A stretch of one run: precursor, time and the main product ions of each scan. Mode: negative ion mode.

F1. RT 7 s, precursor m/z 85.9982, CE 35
# M/Z|rel_int
60.9487|2
85.9983|100

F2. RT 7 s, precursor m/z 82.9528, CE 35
# M/Z|rel_int
66.9579|5
82.9528|100

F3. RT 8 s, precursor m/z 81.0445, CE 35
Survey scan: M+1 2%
# M/Z|rel_int
64.0180|5
65.0133|18
81.0445|100

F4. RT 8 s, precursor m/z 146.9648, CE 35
# M/Z|rel_int
61.9871|100

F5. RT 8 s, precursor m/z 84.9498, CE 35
# M/Z|rel_int
68.9550|5
84.9499|100

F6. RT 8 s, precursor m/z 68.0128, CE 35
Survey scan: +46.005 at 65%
# M/Z|rel_int
50.0024|37
65.9973|2
68.0129|100

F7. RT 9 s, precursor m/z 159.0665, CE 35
# M/Z|rel_int
51.9229|5
52.9769|4
59.9890|4
61.9871|23
65.0133|46
65.9517|4
66.0760|4
67.0289|5
74.9924|13
78.9176|100
90.0086|9
91.0288|14
93.0526|14
97.0645|7
105.0442|5
106.0399|34
113.0958|8
115.0752|13
118.0399|24
118.9407|14
119.0477|14
132.0188|6
132.0557|58
144.0428|8
159.0667|75

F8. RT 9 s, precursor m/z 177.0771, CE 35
# M/Z|rel_int
65.0132|36
66.0085|24
68.0242|30
73.0283|57
78.9175|32
78.9335|26
78.9820|24
79.9561|53
81.0447|34
82.0399|48
106.0398|47
108.0554|45
111.0553|26
118.0399|54
134.0350|25
134.0710|32
135.0550|39
135.0668|31
136.0508|32
149.0964|38
150.0662|74
177.0773|100

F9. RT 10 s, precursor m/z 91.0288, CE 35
# M/Z|rel_int
50.0024|28
59.0126|2
59.9661|2
62.9815|1
64.0180|4
64.0352|1
65.0132|3
74.9895|22
75.0241|2
75.0840|1
75.9609|3
86.1188|1
91.0289|100

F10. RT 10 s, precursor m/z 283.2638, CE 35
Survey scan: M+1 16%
# M/Z|rel_int
218.2608|1
283.2640|100

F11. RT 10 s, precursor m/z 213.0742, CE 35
# M/Z|rel_int
63.9612|10
64.9690|19
65.9684|1
66.9648|1
92.0493|3
93.0526|3
136.0427|2
137.0462|1
141.0004|3
142.0041|5
146.0963|1
147.0998|7
148.1122|1
149.1154|12
156.0116|2
157.0150|2
213.0778|100

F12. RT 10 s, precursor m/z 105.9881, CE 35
# M/Z|rel_int
59.9953|77
64.0180|71
65.0132|100
92.9908|4
105.9882|14

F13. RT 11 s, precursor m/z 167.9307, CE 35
# M/Z|rel_int
61.9871|76
81.9519|15
82.9528|100

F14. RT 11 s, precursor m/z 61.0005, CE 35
# M/Z|rel_int
60.9918|100

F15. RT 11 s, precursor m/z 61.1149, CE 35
# M/Z|rel_int
60.9918|100

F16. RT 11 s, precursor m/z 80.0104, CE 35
# M/Z|rel_int
61.9694|61
63.9612|100
78.0241|54

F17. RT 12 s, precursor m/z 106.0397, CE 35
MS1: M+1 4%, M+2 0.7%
# M/Z|rel_int
59.9953|10
64.0180|10
65.0133|13
78.9802|1
106.0398|100

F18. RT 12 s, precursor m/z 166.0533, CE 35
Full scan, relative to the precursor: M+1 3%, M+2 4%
# M/Z|rel_int
79.9561|48
80.9639|4
166.0534|100

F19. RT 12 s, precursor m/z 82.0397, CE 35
# M/Z|rel_int
64.0180|4
65.9972|8
66.0085|11
66.0166|3
66.9580|23
82.0398|100

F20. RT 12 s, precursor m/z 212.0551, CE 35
# M/Z|rel_int
63.9612|49
64.9690|100
92.0493|25
134.0270|3
136.0427|23
141.0005|43
146.0965|35
148.1121|60
156.0115|20

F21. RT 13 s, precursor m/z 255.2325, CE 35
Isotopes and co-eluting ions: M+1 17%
# M/Z|rel_int
255.2327|100

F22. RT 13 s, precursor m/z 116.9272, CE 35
# M/Z|rel_int
73.0282|1
90.0085|1
99.9245|20
116.9273|100

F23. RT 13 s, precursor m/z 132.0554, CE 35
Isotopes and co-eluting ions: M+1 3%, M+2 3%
# M/Z|rel_int
64.0180|8
65.0133|13
67.0289|62
77.0131|6
81.0445|21
86.8685|3
91.0289|100
92.9999|6
105.0445|32
132.0556|91

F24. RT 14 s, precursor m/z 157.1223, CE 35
# M/Z|rel_int
65.0132|10
66.0085|3
74.9925|8
78.9721|8
79.9798|10
81.9757|3
89.0134|4
90.9701|41
91.0289|3
92.0493|39
93.0526|100
113.0598|4
115.0291|9
116.0242|4
116.9274|7
130.0399|33
135.9679|4
157.1224|79

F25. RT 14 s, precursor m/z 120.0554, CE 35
# M/Z|rel_int
61.9871|3
65.9973|2
69.0240|2
69.0559|2
69.0916|2
72.0996|2
79.0288|4
79.9559|2
84.9380|2
120.0555|100

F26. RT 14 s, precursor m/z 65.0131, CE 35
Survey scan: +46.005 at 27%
# M/Z|rel_int
64.0055|3
64.9690|1
65.0132|100

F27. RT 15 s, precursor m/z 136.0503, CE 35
# M/Z|rel_int
63.9612|39
64.9691|30
65.0132|53
65.9974|34
67.0289|45
86.0042|30
94.9505|26
96.0317|32
106.0399|36
109.9409|54
118.0400|64
136.0508|100

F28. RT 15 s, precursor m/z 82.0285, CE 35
# M/Z|rel_int
52.0151|2
52.9179|3
64.0180|4
65.9973|11
66.0085|11
66.0166|4
66.9580|27
82.0286|100

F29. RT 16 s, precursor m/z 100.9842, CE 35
# M/Z|rel_int
56.9945|100
58.0286|24
60.9919|57
74.9926|31
84.9500|27

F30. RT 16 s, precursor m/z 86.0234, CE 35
# M/Z|rel_int
57.0640|9
78.1126|12
86.0234|100

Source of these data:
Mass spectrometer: Q Exactive
Sample: run type: blank; method: HILIC negative mode DDA
Dataset: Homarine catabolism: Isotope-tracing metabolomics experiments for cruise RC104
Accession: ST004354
